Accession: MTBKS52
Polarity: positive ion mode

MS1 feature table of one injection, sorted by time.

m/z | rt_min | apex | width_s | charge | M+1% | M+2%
112.018 | 7.37 | 3.0e1 | 13 | - | - | -
155.005 | 7.37 | 2.6e1 | 9 | - | - | -
432.120 | 7.37 | 1.9e1 | 5 | - | - | -
139.995 | 7.37 | 1.1e1 | 5 | - | - | -
201.012 | 7.39 | 2.8e1 | 6 | - | - | -
100.508 | 7.42 | 1.2e1 | 6 | - | - | -
143.049 | 7.42 | 7.1e0 | 5 | - | - | -
241.890 | 7.42 | 1.1e1 | 5 | - | - | -
186.958 | 7.44 | 3.2e1 | 7 | - | - | -
171.999 | 7.44 | 1.1e1 | 2 | - | - | -
201.010 | 7.45 | 1.7e1 | 7 | - | - | -
115.968 | 7.45 | 1.5e1 | 3 | - | - | -
283.063 | 7.48 | 5.3e1 | 4 | - | - | -
211.138 | 7.48 | 4.3e1 | 6 | - | - | -
238.069 | 7.48 | 4.2e1 | 7 | - | - | -
183.138 | 7.48 | 1.8e1 | 3 | - | - | -
342.114 | 7.48 | 7.9e0 | 3 | - | - | -
229.153 | 7.48 | 7.1e0 | 5 | - | - | -
123.121 | 7.48 | 1.6e1 | 4 | - | - | -
100.511 | 7.48 | 1.4e1 | 4 | - | - | -
166.128 | 7.49 | 2.0e1 | 3 | - | - | -
148.127 | 7.49 | 1.9e1 | 5 | - | - | -
182.986 | 7.49 | 1.6e1 | 5 | - | - | -
110.021 | 7.50 | 1.7e1 | 4 | - | - | -
155.001 | 7.51 | 1.9e1 | 6 | - | - | -
130.973 | 7.52 | 2.8e1 | 5 | - | - | -
166.137 | 7.52 | 1.5e1 | 3 | - | - | -
148.120 | 7.53 | 1.2e1 | 9 | - | - | -
376.308 | 7.53 | 4.3e1 | 4 | - | - | -
117.072 | 7.53 | 1.0e1 | 6 | - | - | -
131.088 | 7.53 | 9.1e0 | 6 | - | - | -
489.354 | 7.54 | 3.6e1 | 3 | - | - | -
615.291 | 7.54 | 3.2e1 | 5 | - | - | -
1098.547 | 7.54 | 2.9e1 | 4 | - | - | -
697.377 | 7.54 | 9.1e0 | 2 | - | - | -
159.123 | 7.55 | 5.1e1 | 4 | - | - | -
348.274 | 7.55 | 4.5e1 | 5 | - | - | -
135.119 | 7.55 | 4.3e1 | 4 | - | - | -
362.291 | 7.55 | 4.1e1 | 9 | - | - | -
720.403 | 7.55 | 3.7e1 | 5 | - | - | -
133.104 | 7.55 | 3.4e1 | 11 | - | - | -
151.113 | 7.55 | 2.3e1 | 3 | - | - | -
711.389 | 7.55 | 9.5e0 | 4 | - | - | -
427.169 | 7.55 | 8.2e0 | 3 | - | - | -
369.195 | 7.56 | 3.8e1 | 6 | - | - | -
389.169 | 7.56 | 3.1e1 | 4 | - | - | -
259.208 | 7.56 | 2.4e1 | 5 | - | - | -
107.086 | 7.56 | 1.6e1 | 11 | - | - | -
111.986 | 7.56 | 1.5e1 | 6 | - | - | -
125.099 | 7.56 | 1.3e1 | 4 | - | - | -
121.102 | 7.58 | 1.6e1 | 4 | - | - | -
368.169 | 7.58 | 1.3e1 | 3 | - | - | -
1099.537 | 7.58 | 7.1e0 | 3 | - | - | -
193.127 | 7.59 | 9.1e0 | 4 | - | - | -
211.133 | 7.59 | 2.1e1 | 3 | - | - | -
384.164 | 7.60 | 1.0e1 | 5 | - | - | -
139.961 | 7.60 | 8.6e0 | 2 | - | - | -
112.017 | 7.61 | 2.4e1 | 7 | - | - | -
186.962 | 7.61 | 2.2e1 | 3 | - | - | -
182.992 | 7.61 | 1.6e1 | 7 | - | - | -
169.979 | 7.61 | 1.3e1 | 3 | - | - | -
111.519 | 7.62 | 1.0e1 | 3 | - | - | -
350.237 | 7.62 | 7.1e0 | 6 | - | - | -
570.345 | 7.64 | 9.1e0 | 3 | - | - | -
483.243 | 7.64 | 4.1e1 | 4 | - | - | -
201.012 | 7.64 | 1.6e1 | 3 | - | - | -
269.087 | 7.65 | 5.1e1 | 4 | - | - | -
601.318 | 7.65 | 4.6e1 | 4 | - | - | -
387.173 | 7.65 | 3.9e1 | 4 | - | - | -
119.086 | 7.65 | 1.9e1 | 5 | - | - | -
268.084 | 7.66 | 1.5e1 | 7 | - | - | -
363.297 | 7.66 | 7.1e0 | 3 | - | - | -
271.087 | 7.67 | 3.2e1 | 5 | - | - | -
278.222 | 7.67 | 2.4e1 | 3 | - | - | -
100.508 | 7.68 | 1.5e1 | 5 | - | - | -
273.083 | 7.68 | 1.2e1 | 6 | - | - | -
141.005 | 7.69 | 7.1e0 | 4 | - | - | -
135.115 | 7.70 | 1.6e1 | 5 | - | - | -
158.006 | 7.70 | 9.5e0 | 5 | - | - | -
112.018 | 7.70 | 2.9e1 | 12 | - | - | -
143.962 | 7.70 | 9.1e0 | 7 | - | - | -
269.084 | 7.72 | 3.0e1 | 6 | - | - | -
115.965 | 7.72 | 1.3e1 | 13 | - | - | -
186.964 | 7.73 | 2.8e1 | 3 | - | - | -
121.101 | 7.73 | 9.1e0 | 6 | - | - | -
153.979 | 7.73 | 7.1e0 | 3 | - | - | -
271.093 | 7.74 | 2.2e1 | 5 | - | - | -
185.988 | 7.74 | 1.6e1 | 4 | - | - | -
100.512 | 7.75 | 1.7e1 | 13 | - | - | -
149.024 | 7.75 | 8.1e0 | 3 | - | - | -
201.008 | 7.78 | 2.3e1 | 12 | - | - | -
112.962 | 7.79 | 1.2e1 | 8 | - | - | -
139.996 | 7.80 | 1.4e1 | 3 | - | - | -
186.959 | 7.81 | 3.4e1 | 10 | - | - | -
171.998 | 7.81 | 8.1e0 | 5 | - | - | -
182.988 | 7.82 | 2.0e1 | 7 | - | - | -
100.511 | 7.82 | 1.4e1 | 5 | - | - | -
143.967 | 7.82 | 1.1e1 | 5 | - | - | -
128.954 | 7.83 | 4.3e1 | 25 | - | - | -
114.970 | 7.83 | 8.1e0 | 7 | - | - | -
159.969 | 7.86 | 1.1e1 | 5 | - | - | -
568.315 | 7.87 | 2.0e1 | 4 | - | - | -
607.297 | 7.87 | 1.7e1 | 5 | - | - | -
139.991 | 7.87 | 1.7e1 | 11 | - | - | -
638.235 | 7.88 | 3.9e1 | 4 | - | - | -
112.019 | 7.88 | 3.4e1 | 15 | - | - | -
639.241 | 7.88 | 2.6e1 | 7 | - | - | -
531.303 | 7.89 | 2.4e1 | 6 | - | - | -
111.520 | 7.89 | 1.2e1 | 10 | - | - | -
567.318 | 7.90 | 5.4e1 | 7 | - | - | -
128.955 | 7.91 | 5.3e1 | 31 | - | - | -
550.313 | 7.92 | 3.7e1 | 8 | - | - | -
110.021 | 7.92 | 2.2e1 | 17 | - | - | -
257.225 | 7.92 | 1.4e1 | 6 | - | - | -
184.979 | 7.92 | 8.3e0 | 5 | - | - | -
126.965 | 7.94 | 9.0e0 | 5 | - | - | -
638.242 | 7.95 | 2.4e1 | 4 | - | - | -
111.979 | 7.96 | 2.1e1 | 4 | - | - | -
568.324 | 7.96 | 1.7e1 | 5 | - | - | -
140.997 | 7.96 | 7.8e0 | 4 | - | - | -
201.010 | 7.97 | 2.4e1 | 18 | - | - | -
182.982 | 7.97 | 2.3e1 | 5 | - | - | -
549.301 | 7.97 | 5.5e1 | 8 | - | - | -
145.936 | 7.97 | 9.5e0 | 4 | - | - | -
102.096 | 7.99 | 1.6e1 | 3 | - | - | -
155.003 | 8.00 | 2.6e1 | 5 | - | - | -
171.987 | 8.00 | 1.1e1 | 5 | - | - | -
143.955 | 8.00 | 9.1e0 | 6 | - | - | -
130.970 | 8.02 | 5.0e1 | 40 | 1 | 8 | -
115.968 | 8.02 | 2.0e1 | 12 | - | - | -
169.979 | 8.02 | 1.1e1 | 4 | - | - | -
185.004 | 8.08 | 8.1e0 | 5 | - | - | -
144.986 | 8.08 | 7.6e0 | 5 | - | - | -
102.092 | 8.08 | 1.4e1 | 5 | - | - | -
149.027 | 8.09 | 1.1e1 | 3 | - | - | -
139.995 | 8.13 | 1.9e1 | 4 | - | - | -
143.960 | 8.13 | 1.1e1 | 7 | - | - | -
115.964 | 8.14 | 1.4e1 | 3 | - | - | -
156.972 | 8.14 | 8.9e0 | 3 | - | - | -
154.999 | 8.15 | 2.8e1 | 5 | - | - | -
111.987 | 8.15 | 1.5e1 | 8 | - | - | -
139.990 | 8.17 | 1.7e1 | 4 | - | - | -
112.020 | 8.20 | 4.0e1 | 11 | - | - | -
115.967 | 8.20 | 1.5e1 | 6 | - | - | -
186.966 | 8.21 | 3.1e1 | 5 | - | - | -
111.521 | 8.21 | 1.7e1 | 4 | - | - | -
241.887 | 8.22 | 1.5e1 | 6 | - | - | -
145.929 | 8.23 | 1.0e1 | 3 | - | - | -
169.982 | 8.25 | 1.4e1 | 10 | - | - | -
185.989 | 8.25 | 1.1e1 | 6 | - | - | -
155.002 | 8.26 | 3.0e1 | 6 | - | - | -
145.964 | 8.27 | 1.0e1 | 6 | - | - | -
228.200 | 8.29 | 2.4e1 | 6 | - | - | -
159.971 | 8.30 | 1.0e1 | 4 | - | - | -
115.969 | 8.33 | 1.8e1 | 3 | - | - | -
130.005 | 8.33 | 8.1e0 | 4 | - | - | -
114.979 | 8.34 | 1.2e1 | 4 | - | - | -
110.022 | 8.35 | 2.2e1 | 6 | - | - | -
102.093 | 8.35 | 1.8e1 | 5 | - | - | -
100.510 | 8.38 | 2.0e1 | 8 | - | - | -
195.140 | 8.38 | 1.4e1 | 8 | - | - | -
115.964 | 8.39 | 1.6e1 | 3 | - | - | -
143.963 | 8.39 | 1.4e1 | 9 | - | - | -
258.892 | 8.40 | 9.1e0 | 4 | - | - | -
130.012 | 8.41 | 8.1e0 | 5 | - | - | -
111.984 | 8.43 | 2.2e1 | 5 | - | - | -
102.097 | 8.43 | 1.5e1 | 2 | - | - | -
184.988 | 8.43 | 1.0e1 | 6 | - | - | -
158.008 | 8.44 | 1.5e1 | 7 | - | - | -
159.964 | 8.44 | 1.1e1 | 4 | - | - | -
265.112 | 8.45 | 1.8e1 | 4 | - | - | -
140.993 | 8.46 | 1.2e1 | 4 | - | - | -
201.008 | 8.47 | 1.7e1 | 4 | - | - | -
497.315 | 8.47 | 1.5e1 | 4 | - | - | -
117.963 | 8.50 | 9.1e0 | 3 | - | - | -
102.091 | 8.51 | 1.4e1 | 4 | - | - | -
112.517 | 8.51 | 7.1e0 | 6 | - | - | -
130.968 | 8.52 | 4.6e1 | 15 | - | - | -
111.521 | 8.53 | 1.2e1 | 7 | - | - | -
115.969 | 8.54 | 1.7e1 | 12 | - | - | -
387.179 | 8.54 | 1.6e1 | 4 | - | - | -
145.932 | 8.59 | 8.4e0 | 5 | - | - | -
110.020 | 8.60 | 2.7e1 | 41 | - | - | -
142.958 | 8.63 | 8.5e0 | 10 | - | - | -
128.955 | 8.63 | 4.5e1 | 11 | - | - | -
184.984 | 8.64 | 1.0e1 | 5 | - | - | -
100.006 | 8.65 | 8.1e0 | 5 | - | - | -
115.964 | 8.67 | 1.7e1 | 4 | - | - | -
128.955 | 8.68 | 4.1e1 | 18 | - | - | -
158.003 | 8.68 | 1.5e1 | 14 | - | - | -
111.521 | 8.68 | 1.2e1 | 5 | - | - | -
130.971 | 8.69 | 3.9e1 | 16 | - | - | -
171.988 | 8.69 | 1.0e1 | 5 | - | - | -
186.960 | 8.70 | 3.5e1 | 11 | - | - | -
102.096 | 8.70 | 1.6e1 | 6 | - | - | -
111.986 | 8.71 | 2.0e1 | 3 | - | - | -
112.965 | 8.71 | 8.6e0 | 10 | - | - | -
145.933 | 8.72 | 1.2e1 | 3 | - | - | -
113.019 | 8.72 | 8.1e0 | 3 | - | - | -
112.518 | 8.73 | 1.0e1 | 6 | - | - | -
258.882 | 8.74 | 7.2e0 | 4 | - | - | -
149.954 | 8.75 | 1.0e1 | 5 | - | - | -
117.961 | 8.75 | 9.1e0 | 3 | - | - | -
186.964 | 8.77 | 3.6e1 | 5 | - | - | -
155.000 | 8.79 | 3.3e1 | 16 | - | - | -
111.519 | 8.79 | 1.2e1 | 6 | - | - | -
303.880 | 8.79 | 8.1e0 | 5 | - | - | -
115.966 | 8.79 | 1.9e1 | 14 | - | - | -
140.994 | 8.79 | 1.0e1 | 5 | - | - | -
143.964 | 8.80 | 1.4e1 | 7 | - | - | -
185.982 | 8.81 | 1.3e1 | 3 | - | - | -
171.997 | 8.84 | 1.3e1 | 11 | - | - | -
241.891 | 8.84 | 1.3e1 | 7 | - | - | -
159.969 | 8.84 | 1.0e1 | 6 | - | - | -
114.974 | 8.84 | 8.1e0 | 4 | - | - | -
169.986 | 8.86 | 7.1e0 | 3 | - | - | -
102.090 | 8.87 | 8.3e0 | 5 | - | - | -
155.004 | 8.88 | 3.0e1 | 8 | - | - | -
112.962 | 8.88 | 1.2e1 | 9 | - | - | -
182.988 | 8.89 | 2.3e1 | 5 | - | - | -
139.991 | 8.90 | 1.9e1 | 6 | - | - | -
258.893 | 8.90 | 1.3e1 | 7 | - | - | -
110.019 | 8.91 | 3.0e1 | 24 | - | - | -
130.971 | 8.92 | 3.5e1 | 16 | - | - | -
143.959 | 8.92 | 1.2e1 | 6 | - | - | -
117.963 | 8.93 | 1.0e1 | 7 | - | - | -
182.984 | 8.95 | 2.8e1 | 3 | - | - | -
110.021 | 8.95 | 2.6e1 | 15 | - | - | -
128.958 | 8.96 | 3.7e1 | 3 | - | - | -
419.223 | 8.96 | 2.8e1 | 3 | - | - | -
102.094 | 8.98 | 2.1e1 | 10 | - | - | -
142.963 | 8.98 | 9.1e0 | 10 | - | - | -
130.012 | 8.99 | 9.1e0 | 4 | - | - | -
113.019 | 9.00 | 8.1e0 | 6 | - | - | -
487.098 | 9.01 | 3.7e1 | 7 | - | - | -
486.098 | 9.01 | 5.5e1 | 7 | - | - | -
795.331 | 9.01 | 4.9e1 | 8 | - | - | -
828.275 | 9.01 | 1.3e1 | 3 | - | - | -
129.058 | 9.01 | 1.0e1 | 3 | - | - | -
147.069 | 9.02 | 1.9e1 | 5 | - | - | -
811.321 | 9.02 | 1.1e1 | 3 | - | - | -
112.966 | 9.02 | 7.7e0 | 4 | - | - | -
791.378 | 9.03 | 4.8e1 | 8 | 1 | 40 | -
119.051 | 9.03 | 9.1e0 | 11 | - | - | -
369.173 | 9.04 | 3.9e1 | 6 | - | - | -
366.047 | 9.04 | 3.2e1 | 7 | - | - | -
440.103 | 9.04 | 1.5e1 | 5 | - | - | -
370.171 | 9.04 | 1.3e1 | 4 | - | - | -
101.077 | 9.04 | 1.1e1 | 6 | - | - | -
434.247 | 9.05 | 1.6e1 | 6 | - | - | -
147.063 | 9.05 | 1.4e1 | 7 | - | - | -
234.007 | 9.05 | 9.1e0 | 3 | - | - | -
106.079 | 9.06 | 1.7e1 | 8 | - | - | -
490.104 | 9.06 | 8.1e0 | 3 | - | - | -
158.005 | 9.07 | 1.5e1 | 3 | - | - | -
419.231 | 9.07 | 4.3e1 | 13 | - | - | -
128.955 | 9.07 | 4.1e1 | 11 | - | - | -
112.517 | 9.07 | 1.0e1 | 9 | - | - | -
100.014 | 9.07 | 8.0e0 | 8 | - | - | -
115.970 | 9.08 | 1.7e1 | 4 | - | - | -
222.055 | 9.08 | 1.0e1 | 3 | - | - | -
186.961 | 9.09 | 3.3e1 | 17 | - | - | -
369.168 | 9.09 | 2.7e1 | 3 | - | - | -
115.963 | 9.09 | 1.6e1 | 10 | - | - | -
389.188 | 9.10 | 4.9e1 | 5 | - | - | -
410.180 | 9.10 | 3.4e1 | 7 | - | - | -
171.996 | 9.12 | 1.1e1 | 5 | - | - | -
182.991 | 9.13 | 2.2e1 | 4 | - | - | -
111.519 | 9.13 | 1.9e1 | 3 | - | - | -
113.021 | 9.13 | 1.0e1 | 6 | - | - | -
159.973 | 9.14 | 1.2e1 | 4 | - | - | -
369.175 | 9.17 | 2.9e1 | 6 | - | - | -
487.097 | 9.17 | 1.7e1 | 6 | - | - | -
110.522 | 9.18 | 9.1e0 | 5 | - | - | -
147.067 | 9.19 | 1.2e1 | 3 | - | - | -
474.249 | 9.20 | 5.4e1 | 3 | - | - | -
102.092 | 9.20 | 1.3e1 | 7 | - | - | -
405.212 | 9.22 | 2.9e1 | 7 | - | - | -
427.116 | 9.22 | 7.1e0 | 2 | - | - | -
474.252 | 9.23 | 5.1e1 | 4 | - | - | -
390.186 | 9.24 | 8.1e0 | 4 | - | - | -
143.956 | 9.25 | 1.2e1 | 3 | - | - | -
433.237 | 9.26 | 5.0e1 | 6 | - | - | -
790.379 | 9.26 | 3.6e1 | 5 | - | - | -
486.095 | 9.27 | 3.5e1 | 9 | - | - | -
182.988 | 9.27 | 2.5e1 | 5 | - | - | -
201.012 | 9.27 | 2.0e1 | 4 | - | - | -
149.959 | 9.27 | 8.1e0 | 4 | - | - | -
101.073 | 9.28 | 1.3e1 | 10 | - | - | -
100.013 | 9.28 | 9.1e0 | 2 | - | - | -
114.970 | 9.28 | 8.1e0 | 7 | - | - | -
171.989 | 9.29 | 1.1e1 | 3 | - | - | -
113.015 | 9.29 | 1.0e1 | 9 | - | - | -
139.991 | 9.30 | 2.0e1 | 9 | - | - | -
111.521 | 9.32 | 1.6e1 | 9 | - | - | -
288.293 | 9.32 | 1.4e1 | 7 | - | - | -
169.982 | 9.34 | 1.0e1 | 5 | - | - | -
185.988 | 9.34 | 1.5e1 | 7 | - | - | -
182.985 | 9.35 | 2.4e1 | 5 | - | - | -
112.520 | 9.36 | 1.2e1 | 5 | - | - | -
186.960 | 9.37 | 3.0e1 | 13 | - | - | -
184.986 | 9.37 | 1.1e1 | 6 | - | - | -
158.007 | 9.38 | 1.3e1 | 5 | - | - | -
201.008 | 9.39 | 2.5e1 | 10 | - | - | -
159.967 | 9.39 | 1.4e1 | 3 | - | - | -
169.975 | 9.43 | 1.2e1 | 4 | - | - | -
143.962 | 9.44 | 2.0e1 | 10 | - | - | -
269.230 | 9.44 | 1.3e1 | 4 | - | - | -
186.964 | 9.45 | 2.8e1 | 5 | - | - | -
110.021 | 9.49 | 3.1e1 | 6 | - | - | -
184.995 | 9.49 | 1.1e1 | 6 | - | - | -
159.975 | 9.49 | 1.0e1 | 5 | - | - | -
139.990 | 9.50 | 2.5e1 | 3 | - | - | -
140.996 | 9.50 | 9.1e0 | 3 | - | - | -
115.968 | 9.50 | 2.3e1 | 38 | - | - | -
113.017 | 9.50 | 9.1e0 | 5 | - | - | -
201.013 | 9.51 | 1.6e1 | 3 | - | - | -
112.961 | 9.52 | 1.7e1 | 12 | - | - | -
142.964 | 9.52 | 1.1e1 | 4 | - | - | -
186.960 | 9.55 | 3.9e1 | 2 | - | - | -
128.955 | 9.56 | 4.1e1 | 22 | - | - | -
100.014 | 9.56 | 8.1e0 | 11 | - | - | -
101.071 | 9.57 | 9.1e0 | 5 | - | - | -
159.965 | 9.58 | 7.1e0 | 4 | - | - | -
130.970 | 9.59 | 3.2e1 | 10 | - | - | -
241.882 | 9.59 | 2.1e1 | 9 | - | - | -
241.889 | 9.61 | 1.8e1 | 7 | - | - | -
143.965 | 9.63 | 1.5e1 | 5 | - | - | -
113.018 | 9.64 | 1.2e1 | 3 | - | - | -
182.985 | 9.65 | 2.3e1 | 5 | - | - | -
139.994 | 9.65 | 1.7e1 | 3 | - | - | -
186.962 | 9.67 | 3.0e1 | 7 | - | - | -
185.983 | 9.67 | 1.5e1 | 5 | - | - | -
140.990 | 9.67 | 8.1e0 | 4 | - | - | -
111.984 | 9.69 | 1.6e1 | 5 | - | - | -
112.967 | 9.69 | 1.2e1 | 5 | - | - | -
159.970 | 9.69 | 8.1e0 | 6 | - | - | -
111.523 | 9.71 | 1.9e1 | 19 | - | - | -
128.954 | 9.72 | 3.5e1 | 10 | - | - | -
158.001 | 9.72 | 1.2e1 | 3 | - | - | -
418.228 | 9.74 | 8.1e0 | 6 | - | - | -
154.997 | 9.77 | 2.4e1 | 7 | - | - | -
293.210 | 9.77 | 9.1e0 | 5 | - | - | -
130.969 | 9.78 | 2.4e1 | 10 | - | - | -
241.887 | 9.78 | 1.2e1 | 4 | - | - | -
169.984 | 9.78 | 1.0e1 | 5 | - | - | -
172.000 | 9.78 | 8.1e0 | 5 | - | - | -
130.973 | 9.79 | 2.6e1 | 5 | - | - | -
139.965 | 9.80 | 1.1e1 | 5 | - | - | -
111.981 | 9.81 | 1.6e1 | 8 | - | - | -
171.996 | 9.82 | 8.3e0 | 8 | - | - | -
201.014 | 9.83 | 1.6e1 | 3 | - | - | -
142.957 | 9.83 | 7.1e0 | 2 | - | - | -
165.980 | 9.85 | 7.5e0 | 4 | - | - | -
128.952 | 9.86 | 2.9e1 | 3 | - | - | -
143.964 | 9.86 | 2.1e1 | 8 | - | - | -
184.987 | 9.86 | 1.4e1 | 4 | - | - | -
111.523 | 9.87 | 1.4e1 | 5 | - | - | -
102.093 | 9.87 | 1.3e1 | 15 | - | - | -
159.970 | 9.89 | 1.1e1 | 6 | - | - | -
128.956 | 9.90 | 3.2e1 | 6 | - | - | -
113.967 | 9.92 | 5.6e1 | 50 | - | - | -
110.020 | 9.92 | 2.9e1 | 22 | - | - | -
139.990 | 9.92 | 2.3e1 | 7 | - | - | -
112.955 | 9.92 | 8.1e0 | 5 | - | - | -
446.260 | 9.93 | 3.3e1 | 8 | - | - | -
111.519 | 9.93 | 1.6e1 | 5 | - | - | -
145.952 | 9.93 | 1.2e1 | 7 | - | - | -
111.984 | 9.94 | 1.3e1 | 4 | - | - | -
241.889 | 9.94 | 1.3e1 | 9 | - | - | -
130.010 | 9.94 | 7.3e0 | 5 | - | - | -
158.965 | 9.95 | 5.3e1 | 5 | - | - | -
182.990 | 9.95 | 2.8e1 | 3 | - | - | -
154.996 | 9.95 | 2.5e1 | 4 | - | - | -
158.004 | 9.96 | 1.2e1 | 5 | - | - | -
110.020 | 9.98 | 2.9e1 | 22 | - | - | -
185.992 | 9.99 | 9.1e0 | 4 | - | - | -
130.966 | 10.00 | 3.1e1 | 7 | - | - | -
186.960 | 10.00 | 3.1e1 | 4 | - | - | -
461.278 | 10.00 | 9.5e0 | 4 | - | - | -
143.960 | 10.00 | 1.7e1 | 8 | - | - | -
100.509 | 10.01 | 2.5e1 | 23 | - | - | -
111.521 | 10.02 | 2.0e1 | 8 | - | - | -
297.240 | 10.03 | 1.2e1 | 5 | - | - | -
142.987 | 10.04 | 1.0e1 | 4 | - | - | -
130.970 | 10.05 | 2.7e1 | 14 | - | - | -
112.520 | 10.05 | 1.3e1 | 4 | - | - | -
318.311 | 10.05 | 8.1e0 | 9 | - | - | -
112.968 | 10.06 | 7.2e0 | 3 | - | - | -
113.017 | 10.07 | 1.2e1 | 13 | - | - | -
143.963 | 10.09 | 1.6e1 | 3 | - | - | -
115.969 | 10.10 | 2.2e1 | 9 | - | - | -
184.990 | 10.10 | 1.4e1 | 5 | - | - | -
186.962 | 10.11 | 3.3e1 | 5 | - | - | -
155.001 | 10.11 | 2.2e1 | 7 | - | - | -
297.245 | 10.12 | 1.9e1 | 4 | - | - | -
191.182 | 10.13 | 2.9e1 | 9 | - | - | -
361.319 | 10.13 | 1.4e1 | 2 | - | - | -
112.520 | 10.13 | 9.1e0 | 6 | - | - | -
516.306 | 10.14 | 1.7e1 | 4 | - | - | -
